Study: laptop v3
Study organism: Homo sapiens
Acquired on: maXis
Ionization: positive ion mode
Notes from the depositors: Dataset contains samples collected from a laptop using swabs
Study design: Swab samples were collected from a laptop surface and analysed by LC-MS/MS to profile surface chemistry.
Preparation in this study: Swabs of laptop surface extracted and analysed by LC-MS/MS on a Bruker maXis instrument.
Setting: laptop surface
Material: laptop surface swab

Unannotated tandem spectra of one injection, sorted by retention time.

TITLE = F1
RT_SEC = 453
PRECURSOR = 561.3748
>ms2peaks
123.0731   7%
125.0909   7%
166.1334   7%
181.1301   7%
219.0500   7%
237.0450   7%
249.1107   45%
256.9218   9%
305.1396   16%
313.2810   9%
374.0695   7%
412.3640   8%
559.4050   7%
561.3771   100%

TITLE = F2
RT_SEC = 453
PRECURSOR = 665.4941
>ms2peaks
159.1525   6%
209.0800   7%
227.1339   6%
353.1927   6%
353.2289   14%
357.3583   6%
407.2278   6%
409.2583   17%
523.3541   6%
662.3550   8%
662.4233   14%
662.5224   6%
663.4598   16%
665.4918   100%

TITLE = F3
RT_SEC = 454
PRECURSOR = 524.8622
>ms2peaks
152.9013   3%
157.0997   3%
202.0959   4%
205.0862   4%
219.1206   3%
271.1563   4%
341.3044   3%
401.2851   3%
483.3375   6%
506.3246   3%
522.3689   4%
522.3855   4%
523.3498   9%
524.8635   100%

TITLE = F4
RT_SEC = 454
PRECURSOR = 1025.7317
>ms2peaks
151.1190   4%
279.0848   4%
281.1782   4%
353.2205   5%
449.3172   4%
503.2331   4%
505.3451   11%
545.3465   4%
561.3823   6%
605.4258   4%
729.4727   8%
891.6375   4%
1022.6307   4%
1025.7333   100%

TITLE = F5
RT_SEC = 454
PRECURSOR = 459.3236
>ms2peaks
99.0399   10%
111.0571   12%
149.0945   9%
149.1334   9%
153.0144   10%
179.0966   10%
180.0345   8%
185.8896   11%
319.1077   9%
351.1852   10%
429.2614   9%
430.2599   9%
444.2885   13%
459.3230   100%

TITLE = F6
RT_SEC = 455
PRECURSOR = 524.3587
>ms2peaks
131.0855   2%
135.1146   2%
184.8890   2%
209.1208   2%
225.0707   2%
257.2532   2%
317.2454   2%
320.8553   2%
485.3612   4%
521.3828   3%
522.3442   2%
522.3907   4%
522.4203   4%
524.3613   100%

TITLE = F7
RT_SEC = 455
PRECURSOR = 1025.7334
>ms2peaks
128.9678   4%
226.9557   4%
229.0466   4%
378.4353   4%
423.3127   4%
489.2669   4%
505.3498   5%
531.3721   4%
561.3702   7%
563.3989   7%
731.4850   5%
1021.6127   4%
1022.6207   4%
1025.7305   100%

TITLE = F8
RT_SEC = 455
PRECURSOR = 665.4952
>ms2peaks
209.0830   11%
226.9539   14%
267.1595   11%
313.2711   11%
353.2228   25%
409.2525   28%
424.3367   14%
521.3695   12%
548.3613   14%
662.4400   12%
662.4771   12%
663.4710   42%
663.5979   12%
665.4905   100%

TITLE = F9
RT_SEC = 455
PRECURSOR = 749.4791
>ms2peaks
267.1164   27%
417.2126   7%
483.3780   7%
493.2401   16%
494.2382   8%
505.3516   19%
506.3369   9%
561.3752   10%
686.4371   11%
719.9682   7%
745.5103   11%
746.5130   13%
747.5169   24%
749.4807   100%

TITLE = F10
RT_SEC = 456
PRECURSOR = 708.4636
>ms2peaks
59.9327   8%
211.0971   12%
227.0738   8%
227.1220   9%
365.1372   8%
483.3663   15%
531.3660   9%
671.9720   12%
704.4979   11%
705.3994   25%
705.4094   15%
705.4619   31%
706.4583   43%
708.4634   100%

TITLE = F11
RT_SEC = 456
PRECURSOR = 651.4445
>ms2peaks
106.9531   10%
171.0999   10%
197.0837   13%
223.0957   12%
249.1099   10%
395.2048   17%
478.3610   10%
505.3649   13%
515.3266   16%
585.4058   20%
586.4105   13%
627.4780   11%
649.4249   37%
651.4420   100%

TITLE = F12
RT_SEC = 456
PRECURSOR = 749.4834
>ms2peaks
209.0772   12%
267.1216   25%
281.1851   12%
305.1360   13%
491.2796   11%
493.2379   16%
494.2575   14%
505.3421   16%
561.3773   15%
562.3716   11%
629.4854   14%
747.4737   18%
747.5261   33%
749.4864   100%
